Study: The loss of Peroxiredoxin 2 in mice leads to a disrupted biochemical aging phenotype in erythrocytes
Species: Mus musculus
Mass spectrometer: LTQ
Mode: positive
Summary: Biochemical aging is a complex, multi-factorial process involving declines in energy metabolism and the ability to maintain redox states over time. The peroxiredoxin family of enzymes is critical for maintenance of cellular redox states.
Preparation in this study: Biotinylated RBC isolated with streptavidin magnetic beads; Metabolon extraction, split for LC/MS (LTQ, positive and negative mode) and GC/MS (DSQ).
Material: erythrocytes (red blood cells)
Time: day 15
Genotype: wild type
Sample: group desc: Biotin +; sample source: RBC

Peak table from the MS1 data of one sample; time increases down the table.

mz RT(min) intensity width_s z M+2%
411.8 0.22 8.1e3 4 1 -
233.4 0.24 8.2e3 6 - -
410.9 0.33 8.4e3 3 - -
411.1 0.45 1.2e4 12 - -
138.1 0.53 1.7e4 6 - -
179.0 0.53 1.7e4 5 - -
119.0 0.54 6.6e4 4 - -
234.1 0.54 4.0e4 4 - -
149.0 0.54 2.9e4 4 - -
235.1 0.54 1.2e4 4 - -
118.3 0.54 1.1e4 4 - -
139.0 0.55 3.6e4 4 - -
164.1 0.55 2.5e4 5 - -
120.1 0.55 1.4e4 4 - -
132.2 0.55 8.9e3 4 - -
164.9 0.56 4.6e4 4 - -
136.2 0.56 2.3e4 5 - -
299.1 0.56 7.6e3 6 - -
150.3 0.57 4.5e4 5 - -
285.0 0.57 7.4e3 6 - -
289.0 0.58 1.2e4 3 - -
255.1 0.58 1.8e4 6 - -
388.7 0.58 1.1e4 2 1 -
372.9 0.58 9.1e3 3 - -
305.0 0.58 8.8e3 2 - -
273.1 0.58 8.7e3 2 - -
335.1 0.58 8.4e3 9 - -
524.7 0.58 8.0e3 3 - -
356.9 0.58 7.6e3 3 - -
413.1 0.59 1.8e4 2 - -
301.2 0.59 7.6e3 7 - -
417.3 0.60 5.3e4 5 - -
430.8 0.60 1.8e4 4 - -
362.8 0.60 2.0e4 5 1 -
380.8 0.60 1.3e4 2 - -
351.1 0.60 7.7e3 6 1 -
464.8 0.61 2.9e4 4 - -
298.2 0.61 2.8e4 5 - -
690.8 0.61 1.4e4 2 - -
434.2 0.61 1.2e4 4 - -
935.6 0.61 1.2e4 3 - -
820.5 0.61 1.0e4 3 - -
140.1 0.61 8.5e3 4 - -
458.4 0.61 7.5e3 3 - -
530.7 0.62 7.2e4 4 1 -
446.7 0.62 5.0e4 5 - -
734.5 0.62 2.8e4 4 - -
245.0 0.62 2.5e4 5 - -
918.5 0.62 3.3e4 3 1 23
208.2 0.62 3.3e4 5 - -
548.7 0.62 3.0e4 5 - -
886.5 0.62 1.9e4 2 - -
294.4 0.62 1.8e4 3 - -
824.6 0.62 1.2e4 2 - -
815.4 0.62 1.2e4 2 - -
870.5 0.62 1.0e4 3 - -
854.5 0.62 9.9e3 2 - -
808.3 0.62 9.3e3 2 - -
775.4 0.62 8.4e3 3 - -
772.6 0.62 8.0e3 2 - -
692.2 0.62 7.5e3 3 - -
496.7 0.63 6.9e4 3 - -
798.4 0.63 6.5e4 3 1 -
564.6 0.63 5.7e4 4 1 27
750.5 0.63 5.3e4 3 1 26
700.5 0.63 4.5e4 3 - -
800.4 0.63 4.1e4 2 1 -
746.4 0.63 3.5e4 4 - -
765.7 0.63 2.4e4 2 - -
849.6 0.63 2.1e4 2 - -
986.3 0.63 2.0e4 2 - -
825.5 0.63 1.7e4 2 - -
848.5 0.63 1.4e4 2 - -
936.5 0.63 1.4e4 2 1 -
842.6 0.63 1.3e4 4 1 -
809.4 0.63 1.1e4 2 - -
776.5 0.63 1.1e4 2 - -
969.4 0.63 1.1e4 3 1 -
979.4 0.63 8.8e3 3 - -
944.4 0.63 8.0e3 3 - -
874.7 0.63 8.0e3 2 - -
961.3 0.63 7.9e3 2 - -
428.7 0.64 7.0e4 2 - -
378.8 0.64 7.0e4 5 - -
664.5 0.64 6.9e4 2 1 -
594.5 0.64 6.6e4 3 1 -
442.6 0.64 6.4e4 3 1 27
866.4 0.64 6.4e4 3 1 -
632.6 0.64 6.2e4 3 1 -
766.5 0.64 6.1e4 4 - -
716.5 0.64 5.8e4 3 - -
412.7 0.64 5.7e4 3 - -
360.8 0.64 5.6e4 3 - -
598.6 0.64 5.4e4 4 1 -
596.5 0.64 4.8e4 2 1 -
748.5 0.64 4.3e4 2 1 -
680.5 0.64 4.2e4 2 1 -
816.5 0.64 4.0e4 2 1 -
834.4 0.64 3.9e4 3 1 -
784.5 0.64 3.6e4 2 1 -
